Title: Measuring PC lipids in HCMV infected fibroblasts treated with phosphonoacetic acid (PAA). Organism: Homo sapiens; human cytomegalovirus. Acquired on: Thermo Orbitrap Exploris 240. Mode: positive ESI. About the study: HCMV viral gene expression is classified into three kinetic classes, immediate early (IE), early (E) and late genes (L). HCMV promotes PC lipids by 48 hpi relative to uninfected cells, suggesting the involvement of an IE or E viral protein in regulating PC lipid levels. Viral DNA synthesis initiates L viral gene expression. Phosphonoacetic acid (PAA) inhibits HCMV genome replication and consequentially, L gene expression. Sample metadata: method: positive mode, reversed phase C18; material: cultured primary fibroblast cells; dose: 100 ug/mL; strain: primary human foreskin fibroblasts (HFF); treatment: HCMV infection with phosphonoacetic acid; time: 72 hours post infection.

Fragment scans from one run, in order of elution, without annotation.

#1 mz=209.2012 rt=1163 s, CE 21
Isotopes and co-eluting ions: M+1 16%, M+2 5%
peaks <- data.frame(mass = c(149.0233, 167.0339, 209.2011),
  relInt = c(4, 1, 100))

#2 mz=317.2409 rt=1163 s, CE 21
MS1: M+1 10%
peaks <- data.frame(mass = c(59.3882, 97.3145, 100.5083, 102.1277, 137.2681, 137.6604, 250.6129, 266.6805),
  relInt = c(8, 11, 8, 100, 8, 8, 8, 8))

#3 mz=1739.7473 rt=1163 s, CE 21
peaks <- data.frame(mass = c(177.3662, 178.7046, 179.2386, 186.2167, 217.3466, 234.6132, 272.1739, 281.2354, 302.8471, 376.4540, 377.2767, 465.1753, 506.5857, 521.0537, 1011.4642, 1442.6311, 1450.1409),
  relInt = c(77, 74, 95, 68, 72, 72, 73, 68, 79, 69, 81, 84, 74, 73, 78, 100, 100))

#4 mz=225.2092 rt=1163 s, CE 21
peaks <- data.frame(mass = c(88.1120, 100.1120, 102.1276, 177.9343),
  relInt = c(17, 78, 100, 7))

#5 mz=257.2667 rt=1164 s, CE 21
peaks <- data.frame(mass = c(70.0581, 132.9949, 194.0101, 195.0125, 196.0046, 225.2250, 257.2669),
  relInt = c(1, 1, 1, 3, 2, 1, 100))

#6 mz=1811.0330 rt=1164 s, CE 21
peaks <- data.frame(mass = c(183.6932, 280.1765, 709.8111, 820.1824, 1044.1211, 1368.8115),
  relInt = c(84, 92, 100, 88, 93, 97))

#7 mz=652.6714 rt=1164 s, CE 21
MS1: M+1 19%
peaks <- data.frame(mass = c(88.1120, 156.0727, 158.9645, 162.0465, 296.8981, 442.7245),
  relInt = c(100, 18, 21, 22, 20, 23))

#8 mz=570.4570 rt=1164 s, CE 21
peaks <- data.frame(mass = c(89.0600, 133.0858, 157.9780, 265.0128, 289.0562, 570.4579),
  relInt = c(36, 39, 20, 19, 21, 100))

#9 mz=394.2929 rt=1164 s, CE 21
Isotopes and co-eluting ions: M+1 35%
peaks <- data.frame(mass = c(80.9703, 110.0270, 124.1275, 149.0230, 171.8589, 178.2113, 203.0850, 209.1178, 268.7544, 295.1471),
  relInt = c(19, 25, 27, 25, 19, 22, 100, 38, 20, 23))

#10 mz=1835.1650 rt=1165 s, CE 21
peaks <- data.frame(mass = c(212.9054, 213.0133, 263.2504, 430.2784, 1072.5142, 1128.9652),
  relInt = c(82, 90, 91, 91, 87, 100))

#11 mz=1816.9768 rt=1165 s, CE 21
peaks <- data.frame(mass = c(218.1683, 486.3037, 659.3852, 1313.7328, 1319.4412),
  relInt = c(84, 85, 100, 83, 85))

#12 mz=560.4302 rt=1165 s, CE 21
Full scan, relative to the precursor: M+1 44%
peaks <- data.frame(mass = c(158.9639, 170.1542, 314.0944, 430.4299, 459.8128),
  relInt = c(100, 92, 54, 55, 58))

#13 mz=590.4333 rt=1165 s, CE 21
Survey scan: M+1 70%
peaks <- data.frame(mass = c(102.1276, 223.7485, 330.8447, 538.6641, 590.4333),
  relInt = c(100, 12, 20, 13, 24))

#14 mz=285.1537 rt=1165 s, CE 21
peaks <- data.frame(mass = c(56.9432, 66.9183, 98.0176, 116.9660, 126.9894, 138.0090, 159.0132, 163.1202, 183.9616, 187.0233, 192.8824, 199.0446, 201.0603, 241.0911, 243.1070, 276.9973, 283.1385, 285.1540),
  relInt = c(8, 7, 8, 40, 9, 8, 48, 8, 9, 8, 7, 14, 41, 20, 77, 7, 10, 100))

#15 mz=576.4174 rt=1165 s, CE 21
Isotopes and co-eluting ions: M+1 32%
peaks <- data.frame(mass = c(88.1120, 102.1280, 102.9501, 338.4116, 355.0684, 377.6813, 393.2531, 472.7705),
  relInt = c(100, 67, 44, 42, 41, 37, 44, 36))

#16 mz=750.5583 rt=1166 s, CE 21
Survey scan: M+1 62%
peaks <- data.frame(mass = c(88.1120, 750.5586),
  relInt = c(100, 57))

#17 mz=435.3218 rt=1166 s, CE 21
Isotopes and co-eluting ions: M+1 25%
peaks <- data.frame(mass = c(64.9774, 68.0334, 78.0321, 95.8809, 130.0388, 144.1737, 204.8275, 292.2603, 297.9156, 338.2955, 343.0975, 395.2255, 435.3259),
  relInt = c(27, 25, 26, 27, 25, 26, 25, 26, 26, 24, 25, 25, 100))

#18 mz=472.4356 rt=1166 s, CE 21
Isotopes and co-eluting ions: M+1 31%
peaks <- data.frame(mass = c(72.9209, 102.1277, 124.0041, 160.1749, 168.1714),
  relInt = c(39, 100, 34, 43, 31))

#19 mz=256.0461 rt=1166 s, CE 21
peaks <- data.frame(mass = c(125.1073, 194.0092, 256.0461),
  relInt = c(8, 63, 100))

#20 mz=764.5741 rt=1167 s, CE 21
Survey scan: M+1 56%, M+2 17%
peaks <- data.frame(mass = c(102.1277, 764.5739),
  relInt = c(100, 37))

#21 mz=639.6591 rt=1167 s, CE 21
peaks <- data.frame(mass = c(90.9971, 97.8535, 102.1277, 103.1312, 162.0127, 165.2088, 173.0137, 516.9640, 639.6604),
  relInt = c(10, 11, 100, 15, 9, 9, 10, 9, 13))

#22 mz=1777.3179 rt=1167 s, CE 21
peaks <- data.frame(mass = c(178.1539, 222.7614, 259.8869, 429.5261, 467.4147, 543.2767, 594.2283, 909.2853, 1578.7939, 1754.5951),
  relInt = c(77, 85, 85, 84, 88, 88, 95, 93, 100, 92))

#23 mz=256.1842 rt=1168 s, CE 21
peaks <- data.frame(mass = c(125.1074, 194.0093, 256.1840),
  relInt = c(1, 4, 100))

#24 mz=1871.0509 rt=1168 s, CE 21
peaks <- data.frame(mass = c(171.8294, 205.8029, 233.4116, 236.5775, 351.4017, 580.8189, 584.1374, 1128.8285, 1232.5831, 1370.4410, 1478.5864, 1637.0853, 1802.7946),
  relInt = c(92, 73, 72, 77, 86, 94, 88, 100, 84, 87, 99, 86, 97))

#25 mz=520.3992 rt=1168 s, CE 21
peaks <- data.frame(mass = c(102.1277, 113.9294, 239.1859, 328.3721, 339.3734, 344.0293, 478.1973, 501.3777),
  relInt = c(100, 51, 54, 55, 55, 54, 57, 58))

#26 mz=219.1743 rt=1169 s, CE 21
peaks <- data.frame(mass = c(57.0835, 219.1743),
  relInt = c(2, 100))

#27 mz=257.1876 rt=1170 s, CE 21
peaks <- data.frame(mass = c(71.9223, 82.1122, 167.0928, 195.0126, 196.0052, 213.7747, 228.9237, 233.2744, 257.1877),
  relInt = c(1, 1, 1, 2, 1, 1, 1, 1, 100))

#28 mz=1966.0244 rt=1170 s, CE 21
peaks <- data.frame(mass = c(155.7831, 191.4475, 248.8690, 319.3597, 340.1815, 392.3401, 482.8459, 651.6008, 707.9153, 1272.0721, 1297.8076, 1580.8373),
  relInt = c(73, 73, 71, 75, 71, 70, 86, 74, 84, 94, 100, 71))

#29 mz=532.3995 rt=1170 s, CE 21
peaks <- data.frame(mass = c(85.9147, 98.1068, 142.1226, 145.8341, 258.0108, 258.7440, 400.0043),
  relInt = c(24, 23, 100, 21, 23, 22, 27))

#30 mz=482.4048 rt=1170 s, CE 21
peaks <- data.frame(mass = c(61.9163, 92.9478, 122.1371, 133.0860, 248.8052, 283.1748, 291.8069, 294.3376, 318.7923, 319.7969, 363.7894, 364.7911, 381.7999, 422.8386, 423.8461, 482.4041),
  relInt = c(5, 5, 5, 8, 5, 12, 5, 5, 9, 6, 100, 10, 35, 46, 7, 23))

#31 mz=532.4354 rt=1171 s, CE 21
peaks <- data.frame(mass = c(75.7113, 90.1856, 103.2820, 112.1945, 113.8228, 142.1228, 149.6095, 170.0032, 291.8440),
  relInt = c(20, 29, 22, 20, 21, 100, 21, 20, 20))

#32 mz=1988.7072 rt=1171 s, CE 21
peaks <- data.frame(mass = c(154.2567, 171.6879, 184.5700, 197.4628, 262.4024, 848.3400),
  relInt = c(83, 100, 89, 88, 88, 100))

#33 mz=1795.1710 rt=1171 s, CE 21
peaks <- data.frame(mass = c(157.8974, 202.0657, 216.6488, 217.7031, 261.1623, 300.8063, 325.0331, 346.3561, 366.5247, 413.1632, 894.8943, 1096.8673, 1295.1238),
  relInt = c(87, 100, 74, 65, 70, 86, 70, 73, 95, 72, 84, 95, 76))

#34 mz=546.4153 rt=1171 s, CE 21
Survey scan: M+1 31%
peaks <- data.frame(mass = c(65.9309, 77.8848, 81.9329, 156.1385, 229.0799, 319.6899, 438.0190),
  relInt = c(31, 33, 29, 100, 36, 33, 36))

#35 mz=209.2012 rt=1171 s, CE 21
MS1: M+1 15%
peaks <- data.frame(mass = c(149.0233, 209.2010),
  relInt = c(4, 100))

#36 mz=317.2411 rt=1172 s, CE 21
peaks <- data.frame(mass = c(50.8959, 51.9395, 102.1276, 123.0435),
  relInt = c(8, 8, 100, 11))

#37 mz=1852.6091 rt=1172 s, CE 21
peaks <- data.frame(mass = c(232.1837, 266.2397, 368.2888, 507.7955, 615.7061, 639.4299, 730.4973, 1130.5857, 1713.3948),
  relInt = c(76, 90, 100, 83, 89, 82, 84, 87, 96))

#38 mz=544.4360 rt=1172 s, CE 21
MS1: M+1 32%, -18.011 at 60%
peaks <- data.frame(mass = c(77.9205, 158.9638, 164.9850, 188.9244, 227.0833, 312.8286, 389.8802),
  relInt = c(44, 43, 43, 46, 100, 47, 50))

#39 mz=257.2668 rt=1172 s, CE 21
peaks <- data.frame(mass = c(152.1804, 153.0688, 165.0502, 166.0637, 191.8211, 195.0130, 196.0052, 257.2669),
  relInt = c(1, 1, 1, 1, 1, 3, 2, 100))

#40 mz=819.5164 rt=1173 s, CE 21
peaks <- data.frame(mass = c(105.9759, 156.1748, 474.9828, 659.1201),
  relInt = c(64, 100, 67, 71))

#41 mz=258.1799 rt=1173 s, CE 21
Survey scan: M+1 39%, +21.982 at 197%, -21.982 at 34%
peaks <- data.frame(mass = c(196.0044, 258.1789),
  relInt = c(9, 100))

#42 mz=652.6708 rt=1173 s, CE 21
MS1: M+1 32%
peaks <- data.frame(mass = c(88.1120, 234.9329, 349.4206, 565.5669, 652.6704),
  relInt = c(100, 7, 7, 7, 25))

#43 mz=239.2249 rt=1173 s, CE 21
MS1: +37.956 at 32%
peaks <- data.frame(mass = c(89.0596, 96.9585, 102.1276),
  relInt = c(10, 7, 100))

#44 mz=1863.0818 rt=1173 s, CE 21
peaks <- data.frame(mass = c(203.0980, 245.0514, 248.5815, 248.6448, 278.5563, 293.0757, 314.6768, 327.4743, 785.8943, 1028.0991, 1103.0947, 1276.9663),
  relInt = c(79, 86, 80, 80, 78, 91, 80, 81, 100, 81, 98, 96))

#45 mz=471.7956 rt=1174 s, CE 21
peaks <- data.frame(mass = c(52.9805, 61.0161, 80.9480, 102.1276, 115.9236, 158.9653, 172.8504, 202.8690, 302.2039, 373.2805, 377.9222, 446.3244),
  relInt = c(41, 46, 58, 100, 40, 43, 47, 44, 48, 49, 48, 44))

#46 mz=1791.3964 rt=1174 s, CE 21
peaks <- data.frame(mass = c(238.2647, 256.4895, 450.5309, 731.7653, 769.8361, 1320.9977, 1666.2655),
  relInt = c(75, 78, 79, 90, 89, 79, 100))

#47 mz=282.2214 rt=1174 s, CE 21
peaks <- data.frame(mass = c(67.0015, 181.7789, 240.1664, 251.0105, 282.2219),
  relInt = c(4, 4, 4, 4, 100))

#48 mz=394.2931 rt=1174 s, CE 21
peaks <- data.frame(mass = c(51.0132, 72.0619, 79.0872, 149.0232, 151.0282, 152.0310, 180.9404, 209.1167, 266.1760, 377.0634, 394.2948),
  relInt = c(42, 42, 46, 92, 87, 64, 54, 100, 47, 54, 47))

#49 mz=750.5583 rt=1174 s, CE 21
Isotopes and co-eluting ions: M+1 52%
peaks <- data.frame(mass = c(88.1120, 750.5582),
  relInt = c(100, 54))

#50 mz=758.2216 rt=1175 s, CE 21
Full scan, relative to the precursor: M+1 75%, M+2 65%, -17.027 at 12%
peaks <- data.frame(mass = c(86.9818, 86.9889, 149.0448, 163.1033, 207.2280, 221.0842, 225.0429, 233.8186, 239.0945, 281.0514, 299.0615, 341.0172, 355.0695, 359.0285, 415.0361, 429.0892, 503.1078, 758.2209),
  relInt = c(3, 3, 8, 3, 3, 5, 4, 3, 5, 13, 27, 9, 12, 14, 13, 13, 12, 100))

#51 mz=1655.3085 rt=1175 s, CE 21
peaks <- data.frame(mass = c(229.1838, 259.5979, 282.5299, 515.5704, 548.2499, 834.8765, 868.6210, 1015.7838),
  relInt = c(92, 76, 92, 81, 75, 100, 84, 85))

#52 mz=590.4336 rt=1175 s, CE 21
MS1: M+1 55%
peaks <- data.frame(mass = c(79.9775, 102.1278, 247.9824, 330.8456, 590.4294),
  relInt = c(13, 100, 14, 29, 24))

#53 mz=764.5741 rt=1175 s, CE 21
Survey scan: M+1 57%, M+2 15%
peaks <- data.frame(mass = c(102.1277, 764.5740),
  relInt = c(100, 34))

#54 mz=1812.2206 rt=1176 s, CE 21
peaks <- data.frame(mass = c(160.8351, 176.4164, 230.6873, 243.8715, 257.2604, 292.1788),
  relInt = c(100, 87, 88, 100, 85, 88))

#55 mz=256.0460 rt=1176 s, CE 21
peaks <- data.frame(mass = c(125.1072, 194.0093, 256.0460),
  relInt = c(10, 69, 100))

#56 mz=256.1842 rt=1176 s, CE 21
peaks <- data.frame(mass = c(125.1072, 157.0791, 194.0091, 256.1840),
  relInt = c(1, 1, 4, 100))

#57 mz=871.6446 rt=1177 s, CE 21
peaks <- data.frame(mass = c(126.8658, 150.1654, 154.1481, 184.7926, 209.2014, 487.7752, 495.7056, 514.0903, 530.4024),
  relInt = c(10, 11, 10, 10, 100, 11, 13, 10, 11))

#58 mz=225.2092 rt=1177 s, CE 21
peaks <- data.frame(mass = c(88.1120, 100.1121, 102.1278, 131.9205),
  relInt = c(19, 72, 100, 7))

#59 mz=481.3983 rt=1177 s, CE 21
peaks <- data.frame(mass = c(143.9705, 185.1717, 318.7913, 319.7993, 336.8008, 363.7899, 381.7996, 422.8393, 423.8458, 440.8489),
  relInt = c(4, 4, 23, 5, 5, 100, 27, 62, 6, 10))

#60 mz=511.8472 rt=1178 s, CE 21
peaks <- data.frame(mass = c(89.0598, 133.0861, 147.1746, 222.2661, 322.3167, 364.4518, 390.1082, 395.1349),
  relInt = c(82, 100, 64, 70, 72, 66, 76, 63))

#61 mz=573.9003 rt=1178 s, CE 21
peaks <- data.frame(mass = c(102.0135, 114.1364, 168.9241, 285.2483, 526.4368, 556.0924),
  relInt = c(77, 100, 80, 90, 89, 82))

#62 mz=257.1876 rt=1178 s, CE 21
peaks <- data.frame(mass = c(121.0319, 130.9812, 195.0121, 245.1698, 257.1874),
  relInt = c(1, 1, 2, 1, 100))

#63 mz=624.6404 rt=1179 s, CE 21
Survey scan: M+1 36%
peaks <- data.frame(mass = c(67.0282, 88.1121, 289.9922, 513.2549, 598.6781),
  relInt = c(18, 100, 16, 35, 16))

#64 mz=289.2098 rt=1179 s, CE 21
peaks <- data.frame(mass = c(88.1121, 122.0772, 162.9294),
  relInt = c(100, 10, 12))

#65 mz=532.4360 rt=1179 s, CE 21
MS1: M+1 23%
peaks <- data.frame(mass = c(102.0601, 142.1228, 187.2251, 474.5608),
  relInt = c(20, 100, 20, 20))

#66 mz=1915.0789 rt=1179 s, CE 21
peaks <- data.frame(mass = c(154.9586, 168.4205, 176.7734, 259.3589, 364.0902, 373.6433, 922.2916, 934.3674, 1358.1060),
  relInt = c(69, 75, 80, 100, 77, 87, 77, 87, 88))

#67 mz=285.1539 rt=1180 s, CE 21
peaks <- data.frame(mass = c(116.9661, 159.0130, 173.8805, 201.0600, 225.1957, 241.0912, 243.1067, 285.1538),
  relInt = c(26, 36, 8, 37, 6, 19, 57, 100))

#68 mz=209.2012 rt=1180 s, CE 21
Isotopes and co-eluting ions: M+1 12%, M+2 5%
peaks <- data.frame(mass = c(149.0233, 167.0340, 209.2010),
  relInt = c(4, 1, 100))

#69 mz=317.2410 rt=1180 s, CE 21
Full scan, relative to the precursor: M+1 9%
peaks <- data.frame(mass = c(102.1278, 114.8440, 161.9227, 248.1088),
  relInt = c(100, 8, 8, 8))

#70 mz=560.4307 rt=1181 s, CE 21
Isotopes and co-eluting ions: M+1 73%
peaks <- data.frame(mass = c(105.9038, 158.9645, 170.1539, 248.8363, 252.3145, 358.7639, 509.0832),
  relInt = c(39, 43, 100, 37, 31, 34, 37))

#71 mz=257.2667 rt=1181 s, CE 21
peaks <- data.frame(mass = c(69.0015, 163.9012, 176.0248, 195.0126, 196.0052, 248.8825, 257.2670),
  relInt = c(1, 1, 1, 3, 1, 1, 100))

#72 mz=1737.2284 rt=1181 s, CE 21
peaks <- data.frame(mass = c(202.0889, 326.7583, 389.8468, 664.5197, 888.9173, 985.4397, 1107.1165),
  relInt = c(100, 53, 65, 62, 65, 60, 68))

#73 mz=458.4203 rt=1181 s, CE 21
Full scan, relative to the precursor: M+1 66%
peaks <- data.frame(mass = c(58.9586, 63.1673, 76.4245, 83.6880, 88.1119, 107.1382, 192.7530),
  relInt = c(85, 88, 88, 77, 100, 79, 78))

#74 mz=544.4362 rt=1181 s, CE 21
peaks <- data.frame(mass = c(79.0828, 158.9636, 227.0838),
  relInt = c(31, 36, 100))
